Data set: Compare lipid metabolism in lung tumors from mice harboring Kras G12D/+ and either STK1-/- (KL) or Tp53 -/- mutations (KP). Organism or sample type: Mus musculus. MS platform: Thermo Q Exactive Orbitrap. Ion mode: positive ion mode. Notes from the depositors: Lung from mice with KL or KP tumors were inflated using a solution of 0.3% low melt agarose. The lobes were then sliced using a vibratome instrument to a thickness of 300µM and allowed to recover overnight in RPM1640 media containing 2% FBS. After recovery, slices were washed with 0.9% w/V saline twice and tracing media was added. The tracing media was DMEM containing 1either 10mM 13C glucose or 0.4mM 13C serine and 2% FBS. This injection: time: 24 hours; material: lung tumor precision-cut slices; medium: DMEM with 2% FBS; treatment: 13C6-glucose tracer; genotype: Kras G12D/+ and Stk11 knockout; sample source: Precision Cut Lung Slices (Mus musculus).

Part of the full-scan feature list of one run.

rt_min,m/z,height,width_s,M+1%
10.78,537.487,1.1e6,6,46
10.78,638.553,1.1e6,9,-
10.78,902.808,9.9e5,14,-
10.78,640.559,8.9e5,9,-
10.79,817.498,3.4e6,4,42
10.79,647.422,2.3e6,5,50
10.79,766.581,1.6e6,7,-
10.79,1654.041,1.4e6,3,90
10.80,801.536,4.9e6,5,34
10.80,1590.026,2.7e6,4,90
10.80,1606.041,2.0e6,5,139
10.80,1630.041,2.0e6,5,103
10.80,1582.039,8.6e5,8,-
10.80,926.574,2.7e6,7,60
10.80,1610.059,1.0e6,5,-
10.81,722.532,7.2e6,5,37
10.81,808.512,5.1e6,15,-
10.81,725.542,4.2e6,5,40
10.81,1566.025,3.1e6,5,101
10.81,813.627,2.5e6,10,-
10.81,811.522,1.6e6,10,-
10.81,755.542,1.4e6,5,34
10.81,1583.047,1.4e6,5,81
10.81,752.534,9.9e5,2,-
10.81,763.570,9.8e5,5,-
10.82,769.498,6.5e6,8,-
10.82,1511.052,4.5e6,5,103
10.82,590.553,3.1e6,7,48
10.82,858.629,3.0e6,13,55
10.82,1559.052,2.7e6,5,99
10.82,586.540,2.5e6,6,-
10.82,1548.045,2.4e6,5,69
10.82,587.543,1.6e6,6,-
10.82,820.569,1.1e6,5,-
10.82,767.584,1.1e6,6,-
10.82,810.518,9.1e5,9,-
10.82,687.543,8.8e5,7,45
10.82,1572.045,8.6e5,4,-
10.83,780.597,2.0e6,7,56
10.83,769.559,1.8e6,5,-
10.83,909.548,1.5e6,7,65
10.83,778.590,1.2e6,7,79
10.83,582.526,1.2e6,7,57
10.83,594.567,1.1e6,5,-
10.83,1449.015,9.6e5,5,97
10.83,784.610,8.8e5,6,-
10.84,794.563,8.8e6,7,36
10.84,1500.047,4.6e6,5,85
10.84,812.623,4.5e6,10,-
10.84,1535.051,3.4e6,5,74
10.84,588.546,3.2e6,6,39
10.84,1516.009,2.4e6,7,99
10.84,592.560,2.4e6,6,-
10.84,729.505,1.3e6,4,47
10.84,584.532,1.2e6,7,-
10.84,1546.038,1.2e6,6,62
10.84,1473.016,8.7e5,5,83
10.84,802.594,8.5e5,12,63
10.85,1632.057,3.7e6,5,93
10.85,1524.046,3.5e6,4,75
10.85,798.564,3.3e6,15,54
10.85,770.502,2.7e6,9,-
10.85,809.515,2.5e6,17,-
10.85,1656.055,1.6e6,7,78
10.85,1609.057,1.3e6,7,-
10.85,1540.008,1.1e6,7,110
10.86,777.537,4.1e6,7,49
10.86,768.556,2.7e6,7,-
10.86,793.498,2.3e6,8,-
10.86,1527.050,1.4e6,4,67
10.86,809.543,1.1e6,6,-
10.86,585.537,9.3e5,7,-
10.87,861.549,5.3e6,12,-
10.87,888.558,3.8e6,7,46
10.87,806.566,1.1e6,8,-
10.87,784.552,1.0e6,2,-
10.87,808.539,9.0e5,4,-
10.87,750.564,6.6e6,5,40
10.87,905.585,5.7e6,7,43
10.87,1635.067,1.4e6,6,50
10.87,787.522,1.2e6,14,-
10.88,510.488,1.2e6,5,33
10.88,538.483,1.1e6,7,-
10.89,916.600,1.3e6,4,-
10.89,794.502,1.1e6,8,-
10.89,768.517,8.8e5,5,-
10.90,785.543,1.9e6,6,42
10.90,582.472,1.1e6,4,-
10.91,760.512,4.0e6,14,51
10.91,800.522,3.0e6,4,40
10.91,901.785,2.7e6,36,-
10.91,926.808,1.7e6,53,-
10.91,784.538,1.2e6,4,-
10.91,566.418,1.1e6,5,-
10.91,761.543,1.1e6,4,-
10.91,935.779,9.5e5,46,-
10.91,860.609,9.1e5,6,51
10.91,907.531,8.9e5,7,58
10.91,1244.784,8.7e5,5,84
10.91,842.671,8.7e5,18,-
10.92,784.512,7.2e6,14,-
10.92,612.592,3.1e6,17,50
10.92,862.625,1.1e6,5,-
10.92,760.539,9.2e5,4,-
10.92,1249.739,8.7e5,5,72
10.93,649.519,5.9e6,6,44
10.93,796.548,4.7e6,5,45
10.93,892.601,1.9e6,5,56
10.93,932.770,8.1e5,40,-
10.94,838.559,6.2e6,5,48
10.94,821.533,2.4e6,5,50
10.94,752.543,2.0e6,5,-
10.94,757.575,1.7e6,5,36
10.94,563.503,6.6e6,5,35
10.94,568.535,4.6e6,5,40
10.94,634.480,3.8e6,6,38
10.94,881.585,1.5e6,11,55
10.94,863.555,9.3e5,11,-
10.94,865.562,9.0e5,5,-
10.94,566.513,8.8e5,6,41
10.95,774.573,2.8e6,7,-
10.95,713.511,2.3e6,5,-
10.95,782.614,2.2e6,7,60
10.95,1545.046,1.5e6,4,85
10.95,735.517,1.5e6,5,48
10.95,798.645,1.3e6,6,52
10.95,674.520,9.7e5,6,-
10.96,820.579,7.7e6,4,34
10.96,803.553,3.3e6,4,35
10.96,776.522,3.2e6,6,50
10.96,714.505,2.5e6,6,44
10.96,1570.057,2.1e6,4,81
10.96,824.580,1.1e6,7,-
10.96,1594.056,1.0e6,4,92
10.97,819.514,2.6e6,5,53
10.97,749.532,2.0e6,4,41
10.97,779.552,1.5e6,5,-
10.97,731.520,9.1e5,4,-
10.98,604.529,8.8e6,6,33
10.98,796.579,3.2e6,6,45
10.98,775.573,2.0e6,6,-
10.98,672.541,1.7e6,9,50
10.98,705.553,1.4e6,4,44
10.99,834.527,2.6e6,9,-
10.99,1451.032,2.2e6,5,89
10.99,928.591,1.9e6,7,54
10.99,800.580,1.7e6,7,69
10.99,630.535,1.3e6,6,-
10.99,911.564,1.1e6,8,60
10.99,751.557,1.0e6,8,-
11.00,810.528,3.9e6,14,56
11.00,772.621,3.4e6,10,-
11.00,690.506,2.1e6,13,43
11.00,1475.032,1.9e6,5,97
11.00,637.519,1.3e6,4,-
11.01,707.603,2.8e6,5,-
11.01,914.574,1.1e6,7,56
11.01,886.580,4.5e6,5,50
11.01,755.532,3.3e6,7,43
11.01,1425.016,1.0e6,6,66
11.02,700.488,5.4e6,6,39
11.02,1356.006,3.8e6,4,90
11.02,731.532,3.7e6,9,-
11.02,891.535,1.2e6,5,53
11.02,1371.057,8.1e5,2,67
11.03,613.518,3.6e6,10,43
11.03,855.653,2.5e6,5,64
11.03,670.562,1.7e6,9,-
11.03,862.580,1.6e6,5,47
11.03,616.528,8.7e5,8,-
11.04,873.547,1.5e6,5,64
11.04,1431.087,1.3e6,5,95
11.05,820.549,2.7e6,5,77
11.05,825.647,1.3e6,8,56
11.05,867.536,1.1e6,5,59
11.05,1081.699,8.4e5,7,65
11.06,696.475,1.5e6,5,62
11.06,858.754,1.3e6,40,-
11.07,746.563,7.7e6,5,35
11.07,796.629,5.1e6,12,-
11.07,566.553,2.9e6,6,53
11.07,745.499,2.3e6,6,41
11.07,562.540,2.2e6,5,-
11.07,757.537,1.9e6,7,46
11.07,1401.017,1.8e6,4,84
11.07,580.600,1.2e6,5,41
11.07,726.526,1.2e6,5,-
11.07,779.603,1.1e6,15,-
11.07,618.227,1.1e6,4,-
11.07,582.607,9.3e5,5,-
11.07,1446.027,8.3e5,3,102
11.08,564.547,2.9e6,5,-
11.08,729.538,2.5e6,3,48
11.08,743.553,2.2e6,5,47
11.08,565.550,1.9e6,5,-
11.08,570.567,1.5e6,4,40
11.08,578.593,1.4e6,5,42
11.08,1065.704,1.1e6,6,77
11.08,754.591,8.3e5,4,50
11.08,772.548,4.8e6,5,40
